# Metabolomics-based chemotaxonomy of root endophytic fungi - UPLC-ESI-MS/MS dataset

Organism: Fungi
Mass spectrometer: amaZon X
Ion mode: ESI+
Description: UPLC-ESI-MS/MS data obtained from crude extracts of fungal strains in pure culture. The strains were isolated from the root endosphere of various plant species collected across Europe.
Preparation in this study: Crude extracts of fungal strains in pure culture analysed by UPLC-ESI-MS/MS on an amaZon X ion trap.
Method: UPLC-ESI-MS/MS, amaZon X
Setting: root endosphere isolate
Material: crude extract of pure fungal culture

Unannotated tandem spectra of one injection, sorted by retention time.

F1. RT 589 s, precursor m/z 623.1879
342.158 ... 208;
372.219 ... 225;
386.074 ... 266;
388.250 ... 465;
389.170 ... 250;
392.282 ... 224;
551.133 ... 319;
575.276 ... 956;
576.253 ... 813;
577.287 ... 267;
586.161 ... 207;
593.359 ... 418;
594.321 ... 363;
596.340 ... 326;
603.243 ... 538;
604.232 ... 999;
605.341 ... 303;
606.396 ... 930

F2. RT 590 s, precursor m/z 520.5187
184.036 ... 280;
255.102 ... 104;
289.128 ... 28;
501.297 ... 37;
502.297 ... 999;
503.249 ... 280;
504.251 ... 50

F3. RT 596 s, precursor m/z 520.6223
184.001 ... 364;
255.110 ... 259;
256.068 ... 107;
259.054 ... 99;
271.100 ... 175;
273.037 ... 277;
274.103 ... 68;
289.045 ... 203;
290.039 ... 76;
473.184 ... 92;
483.256 ... 125;
485.257 ... 114;
489.171 ... 81;
492.164 ... 67;
501.221 ... 608;
502.313 ... 898;
503.266 ... 999;
504.232 ... 363

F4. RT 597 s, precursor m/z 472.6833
180.132 ... 38;
203.166 ... 26;
221.086 ... 27;
236.079 ... 73;
241.014 ... 74;
273.104 ... 33;
279.243 ... 28;
340.185 ... 39;
411.388 ... 27;
428.418 ... 28;
435.245 ... 29;
437.215 ... 26;
453.292 ... 211;
454.314 ... 999;
455.309 ... 342;
456.263 ... 80;
462.206 ... 28;
463.171 ... 43

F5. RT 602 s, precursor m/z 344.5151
102.131 ... 457;
118.030 ... 27;
120.147 ... 999;
121.147 ... 32;
184.209 ... 22;
200.022 ... 47;
203.035 ... 62;
278.966 ... 22;
281.116 ... 25;
282.289 ... 85;
283.142 ... 37;
297.272 ... 27;
300.324 ... 917;
301.362 ... 157

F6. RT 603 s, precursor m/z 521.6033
184.042 ... 165;
236.051 ... 386;
271.098 ... 325;
272.121 ... 164;
273.099 ... 777;
274.087 ... 178;
275.155 ... 387;
279.031 ... 120;
289.083 ... 294;
291.098 ... 812;
448.429 ... 613;
449.329 ... 174;
461.297 ... 145;
477.051 ... 135;
490.318 ... 232;
502.243 ... 487;
503.237 ... 999;
504.251 ... 920

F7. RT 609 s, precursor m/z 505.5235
240.951 ... 32;
255.098 ... 999;
256.078 ... 249;
257.036 ... 34;
273.093 ... 649;
274.106 ... 132;
299.178 ... 31;
401.084 ... 35;
403.004 ... 32;
408.136 ... 66;
419.215 ... 59;
421.139 ... 40;
422.108 ... 35;
457.185 ... 63;
469.150 ... 27;
486.146 ... 36;
487.202 ... 289;
488.186 ... 54

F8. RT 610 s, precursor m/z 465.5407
203.134 ... 96;
227.060 ... 67;
239.095 ... 78;
243.083 ... 55;
307.138 ... 55;
321.167 ... 72;
323.179 ... 64;
325.154 ... 65;
337.223 ... 104;
347.075 ... 66;
363.181 ... 84;
365.129 ... 91;
411.232 ... 56;
419.247 ... 81;
429.222 ... 166;
447.249 ... 999;
448.225 ... 353;
449.198 ... 58

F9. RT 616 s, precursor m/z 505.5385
255.101 ... 999;
256.090 ... 63;
273.108 ... 497;
274.115 ... 108;
275.141 ... 66;
349.161 ... 84;
350.256 ... 61;
421.151 ... 107;
457.214 ... 141;
459.232 ... 514;
460.114 ... 72;
461.257 ... 56;
469.178 ... 57;
477.243 ... 112;
486.283 ... 77;
487.306 ... 401;
488.142 ... 198;
489.314 ... 117

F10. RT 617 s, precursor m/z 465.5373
161.050 ... 72;
215.124 ... 96;
217.087 ... 74;
229.116 ... 59;
231.209 ... 60;
233.082 ... 65;
235.168 ... 88;
337.107 ... 96;
339.132 ... 68;
391.216 ... 73;
419.237 ... 146;
429.240 ... 140;
436.282 ... 148;
437.350 ... 78;
446.278 ... 102;
447.237 ... 999;
448.213 ... 279;
449.216 ... 125

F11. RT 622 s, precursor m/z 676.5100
273.106 ... 84;
289.086 ... 23;
382.046 ... 23;
408.157 ... 47;
410.070 ... 42;
410.281 ... 34;
426.142 ... 112;
427.168 ... 26;
428.200 ... 23;
598.351 ... 33;
599.361 ... 28;
639.277 ... 20;
656.394 ... 127;
657.445 ... 63;
658.256 ... 999;
659.236 ... 291;
660.200 ... 96

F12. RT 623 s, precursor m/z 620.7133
326.177 ... 58;
360.172 ... 97;
386.207 ... 118;
388.144 ... 999;
389.202 ... 254;
556.330 ... 147;
564.222 ... 61;
574.245 ... 311;
575.354 ... 149;
576.346 ... 66;
585.380 ... 62;
592.307 ... 411;
593.329 ... 146;
594.265 ... 252;
601.266 ... 146;
602.290 ... 352;
603.248 ... 193;
604.337 ... 141

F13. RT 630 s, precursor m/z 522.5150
184.068 ... 265;
185.072 ... 22;
275.138 ... 33;
289.133 ... 36;
291.112 ... 24;
503.195 ... 30;
504.314 ... 999;
505.307 ... 312;
506.268 ... 34

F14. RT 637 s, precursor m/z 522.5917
184.043 ... 309;
253.088 ... 85;
271.076 ... 134;
273.110 ... 179;
275.149 ... 233;
276.173 ... 94;
289.096 ... 158;
290.124 ... 93;
291.094 ... 463;
353.308 ... 83;
459.245 ... 123;
462.204 ... 84;
479.294 ... 140;
487.199 ... 109;
503.255 ... 581;
504.300 ... 999;
505.327 ... 348;
506.310 ... 168

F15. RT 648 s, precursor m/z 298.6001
121.088 ... 58;
149.145 ... 26;
168.147 ... 109;
174.053 ... 57;
183.090 ... 999;
184.064 ... 170;
185.116 ... 50;
251.271 ... 142;
260.989 ... 46;
261.249 ... 85;
268.241 ... 78;
279.209 ... 816;
280.148 ... 446;
281.084 ... 28

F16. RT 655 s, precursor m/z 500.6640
236.112 ... 76;
237.118 ... 23;
359.205 ... 54;
481.167 ... 35;
482.374 ... 999;
483.355 ... 321;
484.386 ... 49;
485.301 ... 152

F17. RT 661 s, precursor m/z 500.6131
236.140 ... 74;
279.139 ... 247;
280.073 ... 46;
359.207 ... 38;
382.358 ... 24;
419.210 ... 115;
420.269 ... 24;
421.208 ... 72;
454.248 ... 36;
469.383 ... 28;
481.231 ... 116;
482.360 ... 999;
483.362 ... 323;
484.142 ... 30;
484.430 ... 57;
485.262 ... 94

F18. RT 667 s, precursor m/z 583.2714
271.086 ... 34;
289.098 ... 999;
290.082 ... 109;
317.222 ... 44;
333.205 ... 51;
351.139 ... 97;
352.255 ... 26;
505.239 ... 21;
546.420 ... 23;
551.323 ... 129;
552.297 ... 21;
563.273 ... 41;
564.123 ... 28;
565.238 ... 27;
566.215 ... 60;
567.295 ... 31

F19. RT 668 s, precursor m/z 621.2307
307.086 ... 85;
342.197 ... 106;
360.188 ... 142;
370.198 ... 306;
386.259 ... 100;
388.205 ... 218;
499.360 ... 999;
500.379 ... 463;
539.398 ... 156;
574.263 ... 293;
585.322 ... 147;
592.297 ... 250;
593.305 ... 82;
601.310 ... 105;
602.306 ... 208;
603.278 ... 154;
604.270 ... 145;
619.275 ... 686

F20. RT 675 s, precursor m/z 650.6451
236.057 ... 999;
237.118 ... 85;
238.042 ... 58;
272.155 ... 32;
294.140 ... 153;
419.234 ... 29;
506.254 ... 23;
537.647 ... 27;
548.536 ... 68;
586.310 ... 42;
604.319 ... 96;
605.387 ... 30;
622.456 ... 50;
632.280 ... 69;
632.466 ... 32;
633.401 ... 83;
634.345 ... 55;
642.091 ... 25

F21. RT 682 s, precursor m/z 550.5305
236.054 ... 999;
237.116 ... 182;
238.090 ... 114;
294.082 ... 109;
295.079 ... 153;
302.135 ... 74;
317.097 ... 116;
335.146 ... 82;
336.032 ... 92;
405.326 ... 88;
515.161 ... 68;
519.172 ... 66;
521.223 ... 67;
531.147 ... 383;
531.397 ... 106;
532.257 ... 385;
533.317 ... 335;
534.190 ... 129

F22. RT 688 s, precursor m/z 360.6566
268.297 ... 999;
269.237 ... 151;
315.060 ... 21;
341.179 ... 137

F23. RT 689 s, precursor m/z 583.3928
333.181 ... 999;
334.161 ... 189;
335.171 ... 466;
338.260 ... 78;
339.288 ... 95;
349.160 ... 191;
350.266 ... 96;
351.117 ... 246;
357.175 ... 106;
397.136 ... 90;
523.206 ... 79;
537.318 ... 105;
539.299 ... 142;
563.357 ... 166;
564.225 ... 267;
565.292 ... 434;
566.276 ... 185;
567.310 ... 370

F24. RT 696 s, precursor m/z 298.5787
125.115 ... 116;
135.053 ... 182;
163.084 ... 303;
170.147 ... 258;
201.147 ... 254;
233.241 ... 219;
241.217 ... 283;
245.178 ... 143;
261.272 ... 259;
261.991 ... 193;
263.992 ... 254;
268.286 ... 139;
279.164 ... 999;
279.965 ... 138;
280.212 ... 128;
281.269 ... 415;
283.285 ... 460;
283.928 ... 117

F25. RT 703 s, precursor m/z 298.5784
149.062 ... 999;
156.178 ... 303;
168.990 ... 298;
227.178 ... 242;
239.147 ... 237;
241.960 ... 433;
243.185 ... 391;
250.960 ... 577;
253.178 ... 235;
256.209 ... 221;
261.197 ... 843;
263.173 ... 418;
271.083 ... 263;
276.085 ... 402;
278.961 ... 333;
279.147 ... 976;
287.866 ... 318;
289.178 ... 314

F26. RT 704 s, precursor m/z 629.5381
229.017 ... 58;
255.116 ... 120;
273.134 ... 52;
352.085 ... 60;
396.221 ... 48;
397.150 ... 66;
412.342 ... 140;
455.286 ... 48;
583.353 ... 120;
584.272 ... 66;
592.335 ... 66;
593.364 ... 104;
594.303 ... 121;
609.389 ... 82;
610.425 ... 585;
611.367 ... 999;
612.346 ... 516;
613.278 ... 112

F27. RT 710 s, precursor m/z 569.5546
283.250 ... 108;
315.204 ... 125;
317.172 ... 106;
335.180 ... 194;
337.188 ... 334;
371.163 ... 763;
509.344 ... 133;
523.933 ... 99;
528.199 ... 105;
533.250 ... 107;
535.215 ... 164;
537.276 ... 108;
540.266 ... 218;
550.092 ... 101;
550.296 ... 196;
551.278 ... 647;
552.322 ... 568;
553.285 ... 999

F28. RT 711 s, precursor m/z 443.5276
215.083 ... 126;
261.022 ... 155;
301.084 ... 116;
311.284 ... 487;
315.141 ... 242;
335.285 ... 123;
363.167 ... 152;
383.346 ... 181;
385.069 ... 138;
406.286 ... 126;
407.252 ... 168;
417.282 ... 273;
421.058 ... 116;
423.999 ... 134;
424.318 ... 180;
425.224 ... 999;
426.265 ... 489;
427.200 ... 389

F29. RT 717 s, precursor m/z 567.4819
229.051 ... 76;
273.160 ... 117;
274.251 ... 86;
315.145 ... 177;
316.228 ... 83;
317.189 ... 999;
318.211 ... 131;
333.174 ... 642;
334.147 ... 209;
335.125 ... 257;
523.321 ... 74;
531.333 ... 100;
539.275 ... 488;
540.258 ... 77;
548.356 ... 72;
549.308 ... 245;
550.384 ... 204;
551.236 ... 227

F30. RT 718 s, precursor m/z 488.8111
211.179 ... 29;
255.104 ... 999;
256.082 ... 127;
257.039 ... 30;
294.097 ... 32;
305.162 ... 35;
333.141 ... 25;
335.229 ... 21;
427.179 ... 28;
449.108 ... 25;
451.398 ... 22;
469.275 ... 52;
470.500 ... 64;
471.237 ... 23;
472.289 ... 25

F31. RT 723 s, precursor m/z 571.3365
231.225 ... 79;
259.214 ... 119;
275.158 ... 70;
277.075 ... 87;
278.218 ... 40;
337.221 ... 60;
338.129 ... 83;
341.157 ... 29;
345.242 ... 30;
427.262 ... 40;
525.469 ... 124;
526.294 ... 34;
535.356 ... 140;
536.443 ... 30;
552.390 ... 46;
553.334 ... 999;
554.363 ... 230;
555.308 ... 38

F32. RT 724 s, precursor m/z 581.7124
271.102 ... 94;
289.113 ... 38;
305.111 ... 21;
315.160 ... 21;
333.177 ... 999;
334.171 ... 193;
335.152 ... 31;
349.134 ... 137;
350.093 ... 29;
553.273 ... 22;
562.486 ... 28;
563.300 ... 39;
564.298 ... 25;
565.271 ... 37

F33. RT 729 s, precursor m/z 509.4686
212.154 ... 54;
259.065 ... 197;
273.108 ... 999;
274.103 ... 133;
275.130 ... 79;
276.142 ... 48;
277.135 ... 96;
293.030 ... 36;
299.149 ... 28;
315.209 ... 31;
327.087 ... 44;
386.118 ... 62;
480.196 ... 36;
489.447 ... 32;
490.143 ... 37;
491.159 ... 119;
492.270 ... 52;
493.229 ... 73

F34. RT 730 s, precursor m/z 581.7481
271.147 ... 113;
286.265 ... 90;
288.284 ... 148;
317.211 ... 94;
333.169 ... 999;
334.159 ... 158;
347.115 ... 87;
348.110 ... 88;
349.123 ... 174;
351.163 ... 164;
353.143 ... 125;
435.244 ... 254;
551.189 ... 101;
554.334 ... 100;
562.339 ... 147;
563.288 ... 248;
564.356 ... 162;
565.256 ... 225

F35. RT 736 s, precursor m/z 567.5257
253.054 ... 90;
254.064 ... 81;
317.175 ... 578;
335.207 ... 999;
336.200 ... 220;
337.349 ... 97;
348.294 ... 136;
349.215 ... 83;
371.211 ... 62;
429.236 ... 70;
523.281 ... 92;
524.326 ... 92;
533.218 ... 98;
539.299 ... 551;
540.294 ... 164;
541.264 ... 77;
549.353 ... 397;
550.310 ... 205

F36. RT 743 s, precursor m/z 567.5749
273.140 ... 172;
317.206 ... 657;
318.140 ... 249;
327.230 ... 191;
333.232 ... 335;
334.184 ... 453;
335.122 ... 442;
336.191 ... 186;
337.158 ... 180;
348.229 ... 681;
386.096 ... 307;
530.323 ... 249;
538.317 ... 208;
539.286 ... 552;
548.367 ... 420;
549.292 ... 999;
550.376 ... 673;
551.276 ... 316

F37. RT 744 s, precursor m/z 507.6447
244.182 ... 72;
255.074 ... 77;
259.123 ... 55;
271.049 ... 54;
272.137 ... 47;
273.089 ... 64;
275.142 ... 999;
276.139 ... 168;
375.272 ... 52;
386.170 ... 59;
463.336 ... 83;
473.223 ... 57;
476.279 ... 369;
477.298 ... 70;
488.431 ... 52;
489.271 ... 216;
490.317 ... 135;
491.189 ... 122

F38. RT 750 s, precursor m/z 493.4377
172.991 ... 104;
215.178 ... 57;
231.031 ... 85;
239.104 ... 112;
257.022 ... 297;
259.064 ... 999;
260.127 ... 66;
272.223 ... 147;
276.099 ... 110;
336.135 ... 69;
431.241 ... 123;
447.214 ... 210;
448.320 ... 58;
453.428 ... 60;
465.241 ... 149;
474.179 ... 77;
476.303 ... 56;
477.319 ... 160

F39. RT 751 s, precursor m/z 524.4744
238.863 ... 59;
240.027 ... 45;
241.033 ... 41;
273.143 ... 102;
313.237 ... 990;
314.225 ... 186;
315.261 ... 45;
332.307 ... 42;
357.721 ... 65;
358.227 ... 104;
359.211 ... 999;
359.695 ... 364;
360.195 ... 369;
360.664 ... 109;
386.997 ... 49;
479.170 ... 138;
480.141 ... 41;
481.193 ... 69

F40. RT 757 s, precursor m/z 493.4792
209.170 ... 260;
243.086 ... 999;
255.023 ... 270;
257.072 ... 357;
259.104 ... 668;
260.201 ... 301;
275.098 ... 276;
301.227 ... 290;
418.168 ... 266;
435.281 ... 281;
449.257 ... 367;
451.302 ... 268;
457.082 ... 256;
474.271 ... 588;
475.192 ... 470;
476.214 ... 269;
477.225 ... 530;
482.710 ... 250

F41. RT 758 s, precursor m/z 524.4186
255.105 ... 465;
273.092 ... 999;
274.097 ... 129;
285.184 ... 116;
359.195 ... 99;
379.267 ... 113;
385.303 ... 212;
477.193 ... 148;
479.385 ... 519;
483.918 ... 148;
487.301 ... 110;
489.286 ... 225;
495.382 ... 240;
505.273 ... 515;
506.291 ... 433;
507.272 ... 579;
507.717 ... 98;
508.361 ... 141

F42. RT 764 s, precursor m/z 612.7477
255.069 ... 184;
313.226 ... 231;
317.332 ... 131;
380.162 ... 371;
381.193 ... 147;
435.250 ... 218;
552.473 ... 177;
576.336 ... 150;
577.386 ... 286;
578.365 ... 262;
581.331 ... 132;
585.227 ... 321;
586.678 ... 130;
593.368 ... 484;
594.446 ... 922;
595.333 ... 999;
596.265 ... 329;
604.404 ... 129

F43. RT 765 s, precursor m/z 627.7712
333.205 ... 46;
395.131 ... 49;
465.254 ... 45;
565.433 ... 64;
566.296 ... 49;
581.339 ... 68;
583.277 ... 115;
583.467 ... 67;
584.380 ... 106;
585.301 ... 73;
591.426 ... 62;
596.026 ... 48;
608.381 ... 188;
609.352 ... 999;
610.352 ... 540;
611.142 ... 92;
611.395 ... 229;
619.108 ... 51

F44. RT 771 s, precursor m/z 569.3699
259.174 ... 174;
319.259 ... 281;
320.230 ... 137;
337.191 ... 999;
338.166 ... 221;
505.324 ... 251;
519.347 ... 135;
523.370 ... 133;
525.355 ... 129;
533.375 ... 156;
541.333 ... 808;
542.412 ... 370;
549.298 ... 585;
550.337 ... 345;
551.335 ... 406;
552.387 ... 241;
553.368 ... 127;
558.745 ... 133

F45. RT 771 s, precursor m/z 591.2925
411.312 ... 999;
412.307 ... 294;
429.362 ... 167;
430.382 ... 46;
553.371 ... 51;
554.370 ... 43;
589.350 ... 22

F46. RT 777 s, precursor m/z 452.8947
184.122 ... 31;
310.326 ... 108;
311.371 ... 27;
312.354 ... 999;
313.374 ... 192

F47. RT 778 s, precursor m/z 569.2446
259.122 ... 38;
301.210 ... 58;
317.169 ... 39;
319.204 ... 143;
320.205 ... 33;
333.137 ... 103;
334.180 ... 190;
335.184 ... 999;
336.225 ... 263;
337.178 ... 106;
371.111 ... 34;
524.382 ... 50;
532.350 ... 53;
549.340 ... 74;
550.330 ... 100;
551.269 ... 213;
552.385 ... 131;
553.314 ... 79

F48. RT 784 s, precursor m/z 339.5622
163.110 ... 43;
167.143 ... 47;
171.144 ... 42;
185.132 ... 49;
195.178 ... 42;
199.161 ... 53;
209.180 ... 45;
213.137 ... 62;
219.193 ... 42;
227.160 ... 82;
241.160 ... 60;
255.185 ... 93;
269.167 ... 65;
283.200 ... 52;
303.302 ... 293;
304.254 ... 58;
321.305 ... 999;
322.286 ... 176

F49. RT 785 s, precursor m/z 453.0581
269.067 ... 74;
295.105 ... 284;
309.163 ... 693;
311.170 ... 93;
325.116 ... 571;
337.132 ... 82;
411.181 ... 938;
413.183 ... 999;
431.303 ... 190;
432.122 ... 201;
432.361 ... 111;
432.715 ... 231;
433.263 ... 273;
433.889 ... 184;
434.318 ... 130;
434.474 ... 74;
435.299 ... 83;
450.009 ... 115

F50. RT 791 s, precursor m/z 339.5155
135.121 ... 64;
143.048 ... 61;
155.132 ... 182;
157.056 ... 52;
177.177 ... 66;
179.027 ... 63;
181.129 ... 56;
186.201 ... 99;
191.175 ... 59;
237.255 ... 64;
239.937 ... 61;
241.035 ... 77;
241.298 ... 67;
255.186 ... 151;
283.083 ... 72;
297.209 ... 61;
303.273 ... 367;
321.311 ... 999

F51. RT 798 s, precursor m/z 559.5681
175.059 ... 20;
231.132 ... 121;
238.975 ... 23;
265.062 ... 55;
439.349 ... 999;
440.357 ... 225;
441.300 ... 52;
455.362 ... 38;
479.273 ... 261;
480.269 ... 77;
523.317 ... 28;
524.349 ... 41;
540.284 ... 47;
541.280 ... 90;
542.276 ... 45;
548.781 ... 20

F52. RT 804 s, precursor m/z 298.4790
148.147 ... 337;
170.021 ... 522;
173.105 ... 999;
176.115 ... 315;
185.084 ... 302;
209.959 ... 336;
211.109 ... 554;
223.115 ... 270;
243.084 ... 347;
251.088 ... 597;
255.052 ... 330;
256.195 ... 541;
262.960 ... 310;
264.022 ... 614;
265.130 ... 223;
279.270 ... 277;
280.147 ... 735;
293.841 ... 429

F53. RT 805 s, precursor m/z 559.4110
231.134 ... 76;
307.280 ... 133;
439.311 ... 999;
440.277 ... 283;
479.279 ... 362;
480.372 ... 74;
498.600 ... 82;
513.232 ... 128;
522.182 ... 92;
523.387 ... 223;
539.236 ... 106;
540.028 ... 88;
540.446 ... 507;
541.283 ... 504;
542.224 ... 443;
543.261 ... 148;
548.653 ... 86;
557.232 ... 76

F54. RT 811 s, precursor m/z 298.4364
111.115 ... 381;
125.131 ... 458;
161.834 ... 332;
163.115 ... 304;
186.241 ... 485;
197.959 ... 892;
210.933 ... 865;
211.110 ... 853;
213.053 ... 252;
216.865 ... 236;
224.990 ... 348;
227.928 ... 242;
239.118 ... 598;
244.178 ... 220;
252.084 ... 374;
278.072 ... 790;
279.193 ... 999;
280.179 ... 592

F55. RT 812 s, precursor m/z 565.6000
285.161 ... 39;
315.149 ... 40;
317.133 ... 46;
333.163 ... 999;
334.188 ... 107;
335.114 ... 65;
386.212 ... 44;
518.923 ... 36;
521.291 ... 35;
529.124 ... 45;
529.342 ... 32;
539.336 ... 33;
546.345 ... 118;
547.243 ... 181;
547.421 ... 70;
548.300 ... 87;
549.205 ... 70;
549.422 ... 45

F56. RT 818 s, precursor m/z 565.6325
254.141 ... 33;
273.131 ... 34;
333.234 ... 40;
341.336 ... 819;
342.325 ... 153;
359.249 ... 41;
385.723 ... 52;
386.271 ... 47;
387.262 ... 999;
387.722 ... 421;
388.231 ... 175;
415.250 ... 109;
433.271 ... 86;
489.251 ... 66;
507.280 ... 135;
508.247 ... 43;
547.294 ... 72;
549.346 ... 38

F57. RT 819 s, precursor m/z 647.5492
235.085 ... 70;
236.015 ... 66;
291.128 ... 71;
329.125 ... 64;
347.065 ... 93;
385.158 ... 239;
441.224 ... 499;
442.325 ... 93;
483.317 ... 70;
527.350 ... 999;
528.358 ... 348;
535.285 ... 67;
567.216 ... 74;
591.275 ... 197;
592.210 ... 59;
629.377 ... 56;
630.361 ... 71;
645.444 ... 97

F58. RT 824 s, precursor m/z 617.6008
375.207 ... 245;
378.970 ... 177;
387.192 ... 264;
403.225 ... 179;
439.741 ... 199;
499.369 ... 807;
511.426 ... 203;
529.257 ... 312;
548.647 ... 180;
570.226 ... 187;
573.401 ... 495;
581.456 ... 272;
583.217 ... 370;
598.387 ... 587;
599.256 ... 469;
600.333 ... 999;
601.388 ... 294;
607.634 ... 212

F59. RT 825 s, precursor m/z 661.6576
283.251 ... 276;
367.091 ... 320;
391.148 ... 216;
495.311 ... 464;
543.292 ... 465;
544.290 ... 246;
551.086 ... 377;
551.284 ... 719;
602.326 ... 240;
607.310 ... 276;
615.104 ... 224;
617.262 ... 332;
625.250 ... 543;
625.550 ... 245;
642.258 ... 628;
643.266 ... 999;
644.440 ... 371;
645.373 ... 238

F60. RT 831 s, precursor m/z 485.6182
161.053 ... 200;
207.146 ... 179;
233.185 ... 182;
255.225 ... 305;
255.997 ... 326;
292.303 ... 262;
401.116 ... 218;
402.897 ... 259;
407.334 ... 308;
427.334 ... 343;
439.358 ... 302;
441.020 ... 226;
448.209 ... 254;
458.210 ... 343;
466.356 ... 999;
467.327 ... 276;
469.358 ... 266;
474.741 ... 234
